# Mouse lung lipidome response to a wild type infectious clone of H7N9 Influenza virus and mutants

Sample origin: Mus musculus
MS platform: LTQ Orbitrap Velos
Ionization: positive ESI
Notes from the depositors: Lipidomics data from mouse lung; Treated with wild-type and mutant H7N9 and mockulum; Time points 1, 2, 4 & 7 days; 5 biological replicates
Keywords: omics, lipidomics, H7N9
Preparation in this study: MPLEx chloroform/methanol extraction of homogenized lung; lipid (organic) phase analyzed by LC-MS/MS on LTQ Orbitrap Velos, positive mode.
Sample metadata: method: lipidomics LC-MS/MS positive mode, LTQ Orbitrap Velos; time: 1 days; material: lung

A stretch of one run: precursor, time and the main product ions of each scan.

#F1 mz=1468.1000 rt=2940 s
186.077 (116), 185.076 (200), 184.073 (999), 124.999 (45)

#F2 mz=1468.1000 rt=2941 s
1409.192 (100), 918.718 (67), 749.661 (133), 748.667 (173), 747.723 (96), 736.606 (253), 735.625 (795), 734.634 (999), 733.667 (744), 732.640 (290)

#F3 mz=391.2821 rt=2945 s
373.290 (51), 279.110 (943), 261.076 (229), 259.790 (25), 166.983 (229), 148.976 (999), 113.081 (334), 71.059 (121)

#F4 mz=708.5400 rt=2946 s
186.077 (124), 185.076 (268), 184.072 (999), 124.999 (25)

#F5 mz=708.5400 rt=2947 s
186.044 (145), 185.033 (305), 184.041 (999)

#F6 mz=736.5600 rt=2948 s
187.080 (83), 186.077 (386), 185.076 (361), 184.072 (999), 124.999 (25)

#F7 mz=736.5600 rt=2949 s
186.977 (126), 185.969 (520), 184.939 (446), 183.969 (999)

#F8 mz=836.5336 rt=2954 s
571.468 (117), 549.486 (111), 207.997 (74), 186.077 (199), 185.076 (256), 184.073 (999), 146.981 (291), 125.000 (77), 104.107 (236), 102.055 (32)

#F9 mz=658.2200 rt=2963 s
313.094 (32), 312.098 (22), 311.097 (53), 239.075 (415), 238.079 (291), 237.078 (999), 163.060 (72)

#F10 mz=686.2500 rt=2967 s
361.025 (149), 359.029 (101), 357.065 (88), 355.068 (110), 343.015 (78), 221.083 (83), 184.072 (999), 149.044 (108), 119.053 (82), 118.050 (724)

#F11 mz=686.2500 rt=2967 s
668.559 (229), 626.700 (246), 609.280 (524), 550.674 (193), 431.119 (999), 430.103 (491), 429.083 (590), 357.091 (206), 355.151 (211), 183.959 (369)

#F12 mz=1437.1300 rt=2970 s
1378.107 (28), 916.619 (35), 915.625 (999), 835.724 (25), 746.701 (71), 733.620 (28), 732.570 (919), 719.667 (34), 705.651 (615), 704.680 (42)

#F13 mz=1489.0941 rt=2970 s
1431.190 (79), 784.626 (147), 783.627 (194), 782.633 (105), 772.625 (138), 758.610 (979), 746.638 (142), 732.585 (999), 707.563 (169), 706.594 (116)

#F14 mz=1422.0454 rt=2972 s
1278.457 (184), 1213.749 (144), 799.825 (227), 746.608 (229), 733.557 (242), 732.700 (999), 716.562 (129), 706.732 (204), 690.515 (527), 639.478 (178)

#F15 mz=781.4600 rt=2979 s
733.548 (77), 722.478 (303), 657.596 (77), 600.893 (76), 598.487 (694), 576.505 (172), 208.046 (73), 185.076 (133), 184.072 (999), 146.981 (617)

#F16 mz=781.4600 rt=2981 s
763.654 (37), 762.663 (28), 722.526 (999), 721.557 (588), 598.547 (204), 597.580 (90), 184.012 (151)

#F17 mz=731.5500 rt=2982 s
713.690 (172), 672.557 (532), 671.524 (73), 633.700 (105), 602.086 (84), 549.825 (95), 393.273 (93), 291.305 (160), 184.935 (218), 184.021 (999)

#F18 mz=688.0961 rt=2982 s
629.503 (83), 628.503 (187), 564.500 (54), 505.517 (73), 504.513 (197), 361.023 (50), 280.261 (34), 185.078 (40), 184.073 (999), 104.107 (192)

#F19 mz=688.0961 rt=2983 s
671.512 (128), 670.651 (139), 669.634 (134), 629.500 (501), 628.547 (999), 564.604 (283), 547.527 (220), 432.240 (115), 431.191 (201), 184.094 (230)

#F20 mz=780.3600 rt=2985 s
721.476 (27), 597.483 (193), 575.501 (127), 184.073 (999), 146.981 (329), 125.000 (24)

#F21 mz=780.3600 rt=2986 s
762.568 (60), 722.412 (27), 721.527 (999), 720.562 (56), 639.563 (36), 599.632 (45), 597.519 (190), 183.981 (146)

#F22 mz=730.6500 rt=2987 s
712.576 (110), 671.514 (257), 670.531 (57), 549.508 (136), 547.557 (26), 290.296 (32), 185.002 (35), 184.009 (999)

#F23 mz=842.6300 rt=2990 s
825.626 (35), 824.667 (46), 784.587 (676), 783.547 (119), 782.542 (33), 658.432 (20), 657.580 (999), 656.629 (115), 655.656 (105), 184.039 (31)

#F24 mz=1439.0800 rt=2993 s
916.708 (185), 915.720 (85), 747.657 (163), 746.619 (132), 733.615 (999), 732.592 (989), 721.627 (110), 720.558 (114), 707.603 (849), 706.566 (987)

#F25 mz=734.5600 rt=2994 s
186.012 (134), 185.010 (293), 184.045 (999)

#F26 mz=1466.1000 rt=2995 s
1407.146 (62), 917.666 (52), 916.729 (45), 915.677 (25), 748.635 (85), 747.664 (157), 746.674 (76), 734.623 (605), 733.634 (999), 732.639 (588)

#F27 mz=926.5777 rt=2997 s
908.716 (999), 888.686 (269), 882.558 (280), 868.633 (779), 867.569 (545), 826.771 (298), 807.534 (239), 780.717 (316), 741.667 (376), 670.523 (242)

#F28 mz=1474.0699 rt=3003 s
1456.203 (221), 1109.212 (187), 941.665 (207), 836.521 (229), 758.757 (174), 754.872 (284), 742.535 (999), 732.740 (593), 683.372 (181), 682.409 (293)

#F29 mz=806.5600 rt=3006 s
747.527 (415), 746.539 (999), 745.555 (90), 623.522 (56), 622.531 (130), 621.554 (33), 183.973 (786)

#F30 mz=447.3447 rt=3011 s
431.188 (61), 307.228 (344), 289.100 (999), 148.974 (59), 141.084 (736), 99.105 (124)

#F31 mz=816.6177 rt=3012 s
798.701 (77), 798.045 (24), 758.607 (999), 757.538 (36), 756.656 (30), 675.580 (718), 631.579 (446), 630.594 (48), 629.642 (29), 184.093 (78)

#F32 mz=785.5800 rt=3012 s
187.080 (24), 186.077 (219), 185.076 (319), 184.073 (999), 124.999 (81)

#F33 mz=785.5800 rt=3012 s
726.614 (26), 528.211 (35), 187.000 (40), 186.020 (254), 185.006 (418), 184.036 (999)

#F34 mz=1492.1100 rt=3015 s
774.633 (97), 773.657 (143), 760.593 (610), 759.625 (999), 758.605 (681), 748.714 (98), 747.632 (158), 734.625 (562), 733.601 (880), 732.618 (631)

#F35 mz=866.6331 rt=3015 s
848.698 (221), 831.406 (118), 808.695 (737), 807.664 (243), 806.611 (149), 784.556 (98), 781.702 (186), 725.673 (109), 681.634 (999), 184.036 (92)

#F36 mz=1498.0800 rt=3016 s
1480.380 (266), 780.737 (445), 766.769 (999), 765.718 (296), 758.676 (503), 748.736 (475), 746.565 (423), 741.349 (348), 740.728 (402), 732.571 (522)

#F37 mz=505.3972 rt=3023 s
497.186 (159), 496.138 (163), 488.388 (429), 487.400 (999), 460.427 (761), 442.354 (173), 417.204 (545), 283.039 (836), 282.097 (307), 281.159 (633)

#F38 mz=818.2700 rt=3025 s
755.168 (369), 741.081 (721), 677.730 (231), 676.602 (552), 503.128 (999), 445.126 (351), 429.102 (689), 371.193 (277), 355.103 (378), 281.039 (416)

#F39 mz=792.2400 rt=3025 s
757.185 (358), 743.077 (825), 651.557 (832), 650.563 (999), 505.086 (559), 504.138 (155), 503.134 (185), 431.091 (196), 280.995 (153), 183.995 (180)

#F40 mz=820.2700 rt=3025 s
761.583 (579), 757.248 (468), 743.206 (706), 505.106 (999), 504.158 (430), 503.146 (336), 431.178 (468), 355.096 (290), 281.034 (400), 184.005 (351)

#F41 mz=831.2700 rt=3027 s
772.493 (51), 771.491 (131), 648.502 (449), 647.498 (999), 626.520 (74), 625.518 (146), 489.235 (23), 339.288 (60), 184.072 (319), 146.981 (710)

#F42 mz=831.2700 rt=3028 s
772.503 (481), 771.551 (999), 770.659 (29), 648.560 (79), 647.548 (173)

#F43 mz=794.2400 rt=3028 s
433.093 (31), 362.027 (36), 357.064 (100), 355.073 (38), 343.016 (33), 283.046 (31), 237.079 (68), 186.076 (40), 185.077 (107), 184.073 (999)

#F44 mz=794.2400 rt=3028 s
759.144 (593), 745.186 (999), 744.336 (238), 653.571 (424), 652.557 (303), 507.081 (484), 506.091 (262), 505.052 (463), 432.109 (198), 431.097 (272)

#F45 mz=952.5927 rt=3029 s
934.858 (485), 896.531 (455), 831.438 (552), 762.544 (648), 758.838 (999), 734.505 (549), 708.619 (477), 702.643 (539), 650.310 (533), 591.582 (376)

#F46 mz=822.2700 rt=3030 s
804.701 (695), 762.647 (896), 759.182 (619), 745.264 (999), 605.658 (517), 507.077 (930), 506.205 (523), 505.223 (868), 431.090 (685), 183.998 (945)

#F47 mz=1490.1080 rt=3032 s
1431.214 (43), 941.699 (51), 915.728 (54), 772.638 (145), 758.634 (999), 746.615 (118), 733.316 (36), 732.595 (923)

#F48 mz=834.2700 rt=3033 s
816.557 (99), 815.575 (34), 774.557 (202), 773.539 (44), 747.522 (109), 733.595 (32), 649.519 (338), 357.077 (31), 185.047 (65), 183.995 (999)

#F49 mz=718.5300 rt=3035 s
700.587 (28), 577.556 (999), 576.598 (136), 575.592 (83), 549.544 (80), 185.002 (22), 184.033 (173)

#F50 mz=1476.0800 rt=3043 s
942.734 (999), 941.780 (560), 772.711 (153), 760.656 (86), 759.722 (438), 758.663 (999), 758.032 (86), 732.713 (279), 718.708 (807), 717.757 (511)

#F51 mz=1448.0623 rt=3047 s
1429.921 (239), 1389.325 (694), 862.629 (254), 824.700 (290), 798.581 (256), 758.729 (935), 732.607 (284), 730.751 (436), 704.575 (492), 690.585 (999)

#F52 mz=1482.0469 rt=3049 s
776.626 (788), 775.661 (462), 760.634 (491), 750.631 (965), 749.714 (999), 748.718 (487), 748.035 (643), 733.697 (496), 723.637 (542), 722.748 (589)

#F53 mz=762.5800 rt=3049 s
621.483 (84), 313.273 (43), 187.080 (64), 186.077 (282), 185.076 (271), 184.072 (999), 164.008 (102), 124.999 (73), 120.966 (136)

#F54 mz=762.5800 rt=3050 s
762.586 (39), 744.570 (49), 719.479 (960), 639.611 (66), 621.511 (999), 186.956 (36), 185.991 (202), 184.969 (235), 183.960 (617)

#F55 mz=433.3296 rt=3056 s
238.999 (21), 210.949 (125), 208.952 (104), 149.023 (440), 98.984 (999)

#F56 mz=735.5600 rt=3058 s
187.081 (25), 186.077 (171), 185.076 (266), 184.072 (999), 124.999 (24)

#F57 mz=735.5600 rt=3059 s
186.927 (30), 185.969 (182), 184.972 (296), 183.990 (999)

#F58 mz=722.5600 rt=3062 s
722.558 (32), 598.487 (41), 186.077 (111), 185.076 (258), 184.073 (999), 146.981 (42)

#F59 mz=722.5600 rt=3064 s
705.536 (37), 704.602 (100), 598.536 (587), 597.562 (42), 364.259 (272), 362.260 (301), 359.323 (89), 186.016 (119), 185.008 (295), 184.006 (999)

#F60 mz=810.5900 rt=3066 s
810.579 (112), 751.627 (31), 750.618 (31), 625.640 (24), 482.427 (35), 186.026 (55), 184.998 (218), 183.994 (999)
